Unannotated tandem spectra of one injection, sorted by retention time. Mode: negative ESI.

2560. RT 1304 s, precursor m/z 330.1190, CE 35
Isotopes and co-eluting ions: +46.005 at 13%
312.1688:1.000
300.2063:0.020
150.0909:0.013

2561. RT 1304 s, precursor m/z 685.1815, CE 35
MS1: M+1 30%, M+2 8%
668.0821:1.000
582.1274:0.102
522.2172:0.100
625.7625:0.085
539.1375:0.078
666.9075:0.074
626.3699:0.055
521.0801:0.050
363.7928:0.049
345.1674:0.039
540.1047:0.036
303.0130:0.033
581.0895:0.024
217.0717:0.023
304.0642:0.023
346.1797:0.017
653.8561:0.017
322.2949:0.016
668.6849:0.014
465.2152:0.012

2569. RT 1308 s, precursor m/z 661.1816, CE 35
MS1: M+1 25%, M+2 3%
629.1570:1.000
471.2170:0.745
585.2478:0.405
513.3091:0.267
643.3361:0.230
619.1635:0.142
601.2871:0.102
567.1097:0.087
453.2322:0.083
535.1949:0.041
435.2646:0.035
411.1436:0.034
393.1398:0.028
495.1216:0.027
642.7279:0.021
629.8765:0.020
587.3093:0.017
569.2315:0.016
481.2768:0.015
549.2044:0.014
525.2394:0.014
507.0509:0.011
377.2409:0.011
429.4588:0.010
583.3088:0.010

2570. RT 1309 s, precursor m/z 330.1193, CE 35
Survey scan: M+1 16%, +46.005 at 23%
312.1065:1.000
149.9818:0.020
300.2586:0.018
221.9514:0.012

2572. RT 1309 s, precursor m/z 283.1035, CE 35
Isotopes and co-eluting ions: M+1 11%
237.1069:1.000
268.1779:0.294
239.0580:0.041
249.1379:0.025
255.2546:0.017
215.0715:0.012
103.1023:0.011
191.0295:0.010

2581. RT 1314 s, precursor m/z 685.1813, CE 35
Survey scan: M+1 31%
667.1926:1.000
521.2265:0.291
581.2359:0.220
625.2504:0.209
539.1517:0.094
321.0109:0.073
666.5617:0.071
303.0458:0.045
363.1671:0.044
345.0267:0.025
497.1530:0.019
569.1082:0.014
199.0932:0.013
217.2421:0.013
537.3929:0.011
479.2617:0.010

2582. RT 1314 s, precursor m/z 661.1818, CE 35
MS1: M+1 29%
629.1379:1.000
471.1895:0.729
585.2756:0.459
643.2075:0.321
513.2977:0.226
567.2343:0.154
619.3090:0.146
601.2675:0.096
453.0621:0.070
495.1914:0.065
611.0396:0.057
411.1046:0.038
317.2095:0.037
429.2953:0.027
525.3279:0.027
507.2297:0.023
393.3061:0.020
587.1316:0.020
435.1067:0.017
381.0820:0.017
543.3584:0.013
339.4011:0.012
569.1657:0.011
278.9896:0.011
555.5081:0.011
535.2424:0.011
541.1669:0.010

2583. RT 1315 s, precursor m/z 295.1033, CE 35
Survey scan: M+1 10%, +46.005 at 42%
133.0551:1.000
101.0744:0.385
115.0090:0.322
118.9749:0.238
88.9539:0.181
113.0013:0.149
142.9283:0.119
251.2442:0.118
130.9211:0.103
160.9938:0.067
277.1509:0.067
187.0734:0.064
249.2006:0.047
128.0694:0.040
233.0252:0.039
178.8945:0.035
263.1008:0.028
175.1619:0.026
97.1259:0.025
237.2847:0.019
87.0611:0.018
267.0831:0.017
218.8217:0.016
159.1799:0.014
132.0603:0.014
202.9909:0.013
205.2004:0.013
197.1928:0.011

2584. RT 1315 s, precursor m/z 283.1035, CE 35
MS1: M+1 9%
237.0755:1.000
268.0961:0.152
239.1390:0.024
265.2227:0.017
102.9734:0.017
249.1006:0.015

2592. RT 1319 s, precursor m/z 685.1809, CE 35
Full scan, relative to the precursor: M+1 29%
667.0998:1.000
625.1093:0.216
581.2377:0.168
521.2004:0.165
539.1556:0.122
321.1360:0.061
303.2177:0.061
363.0145:0.040
345.0894:0.037
216.8072:0.018
479.2842:0.016
537.2433:0.012
437.2316:0.012

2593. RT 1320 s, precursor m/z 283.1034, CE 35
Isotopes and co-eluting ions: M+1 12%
237.0734:1.000
268.0950:0.172
248.9406:0.018
265.0701:0.018
239.1098:0.018
102.9166:0.011

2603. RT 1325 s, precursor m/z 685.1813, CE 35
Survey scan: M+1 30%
667.2556:1.000
625.2636:0.245
521.1922:0.233
581.2339:0.173
539.1156:0.093
303.1015:0.080
666.6425:0.072
321.1365:0.064
345.0555:0.050
363.1944:0.040
285.1830:0.019
216.9279:0.016
608.9152:0.013
479.0229:0.012

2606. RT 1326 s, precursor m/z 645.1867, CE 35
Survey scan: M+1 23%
585.1657:1.000
513.1959:0.375
567.1285:0.302
453.2365:0.134
603.3004:0.046
543.3636:0.030
403.2684:0.027
525.3516:0.027
613.1211:0.024
317.1008:0.022
471.2991:0.021
495.0737:0.020
435.2313:0.020
321.2383:0.020
541.1351:0.018
481.0923:0.017
627.4977:0.015
304.8073:0.015
381.1151:0.014
549.4172:0.012
421.1606:0.010
553.0192:0.010

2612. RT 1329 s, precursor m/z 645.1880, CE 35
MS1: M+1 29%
585.2646:1.000
513.1132:0.423
567.2330:0.313
453.1161:0.123
435.1171:0.069
603.3186:0.061
525.0824:0.037
471.1575:0.021
613.1694:0.019
625.2197:0.017
421.1126:0.017
321.3367:0.015
331.0101:0.013
535.2172:0.013
481.2291:0.011
555.0396:0.010
381.0408:0.010
552.9357:0.010

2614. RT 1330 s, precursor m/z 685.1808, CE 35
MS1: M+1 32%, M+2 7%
668.1428:1.000
626.2731:0.312
582.0787:0.300
667.2336:0.256
522.1730:0.165
521.5330:0.123
540.1270:0.115
581.2405:0.107
363.9988:0.064
321.1425:0.060
344.8231:0.055
644.2089:0.032
303.2590:0.030
304.3238:0.022
611.2436:0.022
257.9147:0.020
570.2497:0.016
423.4246:0.015
625.4094:0.013
504.9799:0.012
498.1964:0.011
438.1980:0.010
620.2480:0.010

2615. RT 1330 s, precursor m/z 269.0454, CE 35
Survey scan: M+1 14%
166.9752:1.000
225.1918:0.578
223.0088:0.474
149.0267:0.385
201.1718:0.122
251.0482:0.103
183.0201:0.084
227.1498:0.079
151.0670:0.068
226.1638:0.064
131.0864:0.039
240.8294:0.038
133.0259:0.030
107.0324:0.028
208.9808:0.024
197.2130:0.023
181.1641:0.021
185.0132:0.019
160.1729:0.019
213.0379:0.013
221.8156:0.010

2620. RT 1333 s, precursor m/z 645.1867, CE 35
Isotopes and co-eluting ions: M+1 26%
585.1978:1.000
513.2452:0.379
567.1566:0.372
453.1671:0.084
612.9017:0.057
603.2114:0.054
525.2513:0.041
321.1587:0.032
435.2201:0.030
609.2004:0.026
543.1039:0.025
339.1469:0.024
381.2135:0.023
535.2852:0.021
561.2298:0.019
421.0001:0.018
477.2651:0.014
495.2058:0.012
481.2108:0.011
317.1171:0.011
613.5479:0.011
249.2247:0.011
375.0880:0.010
464.2026:0.010

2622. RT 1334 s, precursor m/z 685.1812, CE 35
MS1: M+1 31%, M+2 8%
668.1266:1.000
582.2619:0.204
625.8683:0.167
667.1274:0.143
540.0530:0.133
522.2820:0.095
521.0421:0.050
581.0617:0.027
639.8868:0.024
539.0876:0.024
217.1461:0.024
304.0962:0.024
321.0604:0.022
363.9961:0.019
540.6657:0.019
346.1037:0.017
322.3939:0.016
438.1388:0.016
537.3891:0.015
363.2003:0.012
459.9852:0.012
554.4050:0.012
555.9942:0.010
436.7922:0.010

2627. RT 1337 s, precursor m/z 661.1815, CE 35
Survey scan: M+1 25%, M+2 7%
629.2020:1.000
471.2547:0.676
585.0880:0.446
643.1199:0.301
513.2148:0.205
567.2675:0.153
453.3017:0.141
601.2416:0.121
619.2834:0.118
495.3553:0.050
411.1642:0.047
525.0919:0.035
611.2562:0.029
381.0207:0.025
617.3566:0.023
435.2258:0.022
585.9501:0.022
429.2544:0.021
297.2172:0.020
569.3723:0.017
244.8740:0.016
403.2286:0.014
317.1657:0.013
507.1395:0.012
587.3084:0.011

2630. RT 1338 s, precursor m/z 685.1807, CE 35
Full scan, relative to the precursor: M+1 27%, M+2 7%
668.1102:1.000
626.0737:0.412
667.0880:0.217
522.0283:0.188
581.1518:0.115
521.1550:0.106
582.1727:0.103
540.1550:0.088
321.0636:0.068
539.2285:0.049
363.2458:0.037
644.2298:0.037
480.1910:0.033
304.2775:0.029
519.2487:0.029
303.1508:0.025
438.0905:0.025
498.4443:0.023
345.2408:0.020
346.0884:0.018
217.1022:0.016
496.1738:0.015
322.1848:0.012

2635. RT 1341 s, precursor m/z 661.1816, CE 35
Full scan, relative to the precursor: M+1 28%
629.1904:1.000
471.2413:0.859
585.1799:0.443
513.2065:0.294
643.3307:0.249
567.1429:0.116
453.2713:0.089
619.3137:0.088
601.3047:0.070
642.7176:0.066
495.3276:0.052
411.2363:0.045
534.9565:0.042
435.0309:0.039
506.9740:0.036
381.1348:0.031
569.3101:0.030
543.2436:0.021
392.8948:0.020
553.0687:0.020
611.4761:0.019
525.3785:0.018
587.1755:0.015
617.4988:0.013
463.1327:0.013
472.1594:0.012
421.1681:0.012
429.2078:0.011

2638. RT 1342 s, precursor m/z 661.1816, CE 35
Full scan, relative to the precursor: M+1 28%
630.4009:1.000
586.2355:0.690
472.2471:0.352
629.7033:0.270
471.2256:0.258
620.2513:0.256
568.3344:0.239
513.9547:0.227
496.3048:0.111
643.9844:0.100
526.0030:0.090
411.2969:0.063
644.6310:0.059
540.3184:0.058
631.5657:0.053
587.1729:0.051
430.4801:0.043
567.4713:0.043
602.1851:0.040
535.2465:0.038
505.0958:0.037
320.8483:0.032
507.9543:0.029
564.5623:0.028
499.0257:0.028
645.3546:0.027
453.3817:0.027
585.0270:0.026
321.8266:0.026
533.3555:0.026
463.0166:0.025
318.0828:0.022
481.2256:0.022
536.0954:0.020
435.1307:0.019
298.1305:0.019

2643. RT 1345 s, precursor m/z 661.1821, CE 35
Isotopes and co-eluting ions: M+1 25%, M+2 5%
629.2285:1.000
471.1263:0.698
585.2076:0.401
643.2963:0.256
513.1287:0.173
567.2820:0.121
619.2809:0.098
601.2211:0.079
453.2214:0.069
495.1449:0.055
535.0823:0.038
435.2423:0.030
411.1852:0.025
403.1098:0.021
429.3195:0.021
611.2141:0.017
583.2667:0.016
525.2925:0.013
486.0505:0.012
317.0806:0.012
507.1638:0.012
587.2040:0.011
279.0421:0.010

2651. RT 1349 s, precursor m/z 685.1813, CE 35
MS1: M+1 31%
667.1354:1.000
625.2561:0.203
581.1642:0.177
521.1403:0.176
303.0042:0.064
321.1414:0.052
538.9267:0.051
345.0484:0.050
437.0975:0.038
362.8727:0.022

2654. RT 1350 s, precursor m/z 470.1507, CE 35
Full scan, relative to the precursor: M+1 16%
341.1796:1.000
423.9804:0.086
308.0480:0.039
385.8847:0.034
350.3117:0.021
451.9520:0.020
324.1704:0.020
339.2536:0.019
314.1876:0.014
173.9937:0.012
373.1566:0.012

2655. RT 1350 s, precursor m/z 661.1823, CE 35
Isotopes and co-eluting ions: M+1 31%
630.2747:1.000
472.1563:0.587
585.9745:0.569
644.3171:0.286
514.2165:0.153
471.3258:0.115
454.2876:0.114
628.8683:0.111
568.2395:0.085
470.7001:0.080
602.2551:0.079
350.1317:0.057
619.5189:0.053
643.6905:0.051
503.1210:0.048
498.3693:0.041
540.0629:0.041
452.8933:0.036
496.2715:0.035
620.1724:0.033
525.2448:0.033
528.3878:0.032
588.3179:0.032
512.9966:0.026
279.1469:0.023
338.8441:0.019
549.4127:0.017
436.3444:0.016
617.2079:0.016
393.2209:0.013
411.4662:0.013
404.0458:0.013
543.9968:0.012
382.2374:0.012
526.3619:0.011
631.2396:0.010

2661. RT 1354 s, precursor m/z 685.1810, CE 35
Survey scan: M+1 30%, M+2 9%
667.1724:1.000
625.2169:0.217
521.1470:0.195
581.2750:0.163
539.2282:0.073
345.0377:0.045
321.1492:0.041
303.0151:0.037
363.1400:0.029
479.2880:0.020
437.0794:0.013

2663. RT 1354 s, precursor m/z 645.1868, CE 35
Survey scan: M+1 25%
585.0746:1.000
513.2534:0.386
567.2410:0.298
603.3193:0.154
435.2020:0.106
453.2147:0.105
321.1685:0.040
481.2694:0.039
381.2092:0.038
613.0886:0.037
275.0145:0.031
585.7014:0.030
403.3234:0.024
495.0948:0.020
359.1519:0.020
549.3847:0.018
627.3470:0.016
377.2781:0.014
555.5700:0.013
534.9693:0.012
419.2129:0.011
393.1505:0.011

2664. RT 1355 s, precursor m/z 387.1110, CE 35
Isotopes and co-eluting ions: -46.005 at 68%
341.0464:1.000
224.9732:0.198
153.1123:0.169
267.0420:0.115
196.9672:0.065
342.9844:0.049
138.1177:0.026
327.1325:0.012
258.1794:0.011
297.2911:0.010

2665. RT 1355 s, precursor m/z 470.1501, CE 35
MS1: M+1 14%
341.0375:1.000
424.3089:0.072
337.1187:0.068
302.9397:0.061
334.9939:0.055
349.0820:0.049
450.2658:0.048
290.1752:0.045
319.9260:0.036
344.0062:0.028
385.7971:0.024
408.0852:0.023
382.3078:0.018
265.2108:0.013
358.0720:0.011

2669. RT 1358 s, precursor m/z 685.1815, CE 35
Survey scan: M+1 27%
667.0825:1.000
521.1933:0.249
625.1631:0.163
581.1841:0.139
539.1373:0.087
303.0191:0.053
345.0912:0.049
321.0473:0.035
363.0051:0.034
217.0007:0.020
436.9772:0.013

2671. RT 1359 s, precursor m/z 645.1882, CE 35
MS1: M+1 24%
585.2426:1.000
513.2167:0.455
567.1669:0.265
453.2024:0.146
603.2632:0.072
435.0949:0.061
481.0135:0.044
495.2623:0.038
613.1834:0.032
320.8458:0.029
525.3376:0.024
541.0882:0.022
507.2043:0.019
516.0243:0.015
381.1346:0.015
416.9999:0.015
317.3918:0.012
377.0104:0.012
403.2173:0.011
535.3177:0.011
478.1794:0.010

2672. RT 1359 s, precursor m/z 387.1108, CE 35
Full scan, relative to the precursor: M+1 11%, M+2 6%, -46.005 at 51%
341.1835:1.000
225.0337:0.253
152.9710:0.173
197.0407:0.091
267.1272:0.084
123.1337:0.032
182.1498:0.019
359.0135:0.017
258.0143:0.017
204.2129:0.015
256.1242:0.014
333.3424:0.013
343.2338:0.012
253.0593:0.012
345.0844:0.012
239.1696:0.011
325.3439:0.010

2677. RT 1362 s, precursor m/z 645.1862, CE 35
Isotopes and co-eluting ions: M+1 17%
585.2789:1.000
567.1861:0.289
513.1036:0.272
603.0696:0.074
453.1122:0.054
524.9767:0.052
435.1934:0.047
613.1345:0.037
393.2933:0.028
547.4556:0.023
471.0473:0.019
515.8776:0.019
305.3530:0.015
380.9435:0.012
541.4091:0.011
549.0576:0.011
321.0070:0.010
358.8461:0.010

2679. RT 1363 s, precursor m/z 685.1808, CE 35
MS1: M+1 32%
668.1321:1.000
667.0927:0.262
522.2807:0.163
521.2999:0.119
582.1803:0.110
540.2034:0.094
626.1915:0.067
302.9318:0.066
581.4785:0.055
345.0770:0.043
322.0730:0.042
479.7615:0.041
538.4842:0.035
342.8741:0.033
625.0978:0.031
539.2870:0.027
557.7624:0.027
478.9908:0.019
418.3712:0.018
286.3574:0.016
495.9921:0.015
612.2795:0.014
315.1497:0.013
304.3011:0.012
595.9438:0.012
437.8040:0.011

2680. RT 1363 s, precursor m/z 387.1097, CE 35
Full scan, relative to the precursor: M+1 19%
341.1948:1.000
224.9689:0.241
153.0328:0.235
197.0026:0.105
267.0924:0.076
327.0810:0.043
122.9805:0.018
369.0139:0.015
343.0544:0.013
325.1007:0.012
138.1321:0.011

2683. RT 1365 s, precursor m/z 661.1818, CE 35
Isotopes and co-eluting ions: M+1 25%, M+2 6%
629.1937:1.000
471.2569:0.610
585.2436:0.361
643.2217:0.210
513.1052:0.122
601.3223:0.077
453.2435:0.076
619.1006:0.071
495.1867:0.052
567.3024:0.049
403.0540:0.046
435.2200:0.035
420.9948:0.030
541.4523:0.022
411.2337:0.022
549.1552:0.021
535.0126:0.018
463.2819:0.017
611.4851:0.017
317.0072:0.016
481.1278:0.016
569.2624:0.016
525.0943:0.015
393.1254:0.015
429.3601:0.012
617.1284:0.012
543.4722:0.011
587.2805:0.011
371.1931:0.010

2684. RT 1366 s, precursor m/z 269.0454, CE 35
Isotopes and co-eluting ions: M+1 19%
224.9753:1.000
223.0628:0.659
149.0149:0.203
226.9154:0.102
201.0188:0.095
167.0685:0.094
197.0913:0.091
183.0181:0.082
226.0189:0.052
181.1384:0.050
241.1074:0.044
250.8762:0.041
169.0272:0.028
159.1939:0.025
212.9828:0.019
196.1185:0.019
227.8839:0.017
185.1573:0.016
239.1181:0.016
202.1925:0.016
179.0791:0.014
198.8568:0.013
107.0553:0.013
198.2112:0.010

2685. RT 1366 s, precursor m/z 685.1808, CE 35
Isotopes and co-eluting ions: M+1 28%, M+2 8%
668.1115:1.000
522.1352:0.208
582.0164:0.201
626.2621:0.153
521.1044:0.085
304.1318:0.052
364.1226:0.034
345.3493:0.030
527.5342:0.029
625.2241:0.028
322.1716:0.027
346.0718:0.025
539.0700:0.020
381.4614:0.017
498.0612:0.017
624.4974:0.016
641.9448:0.016
300.3101:0.014
540.0106:0.012

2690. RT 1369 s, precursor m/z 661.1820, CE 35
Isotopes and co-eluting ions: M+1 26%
629.2624:1.000
471.2897:0.764
585.1699:0.490
643.3051:0.284
513.3228:0.162
619.2535:0.139
567.2405:0.093
453.1080:0.080
601.3882:0.058
611.1912:0.051
495.2462:0.051
393.1190:0.042
435.1616:0.031
411.1038:0.025
525.3431:0.020
377.2718:0.019
279.3197:0.018
617.2433:0.017
463.2137:0.017
381.2694:0.016
305.2706:0.016
625.0706:0.013
529.8828:0.011

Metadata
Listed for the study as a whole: Petroselinum crispum, blank sample
Acquired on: LTQ-FT (Thermo Fisher Scientific)
Sample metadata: treatment: greenhouse grown; cultivar: Paramount; tissue: shoot; organism: Petroselinum crispum
Study: LC-MS analysis of parsley
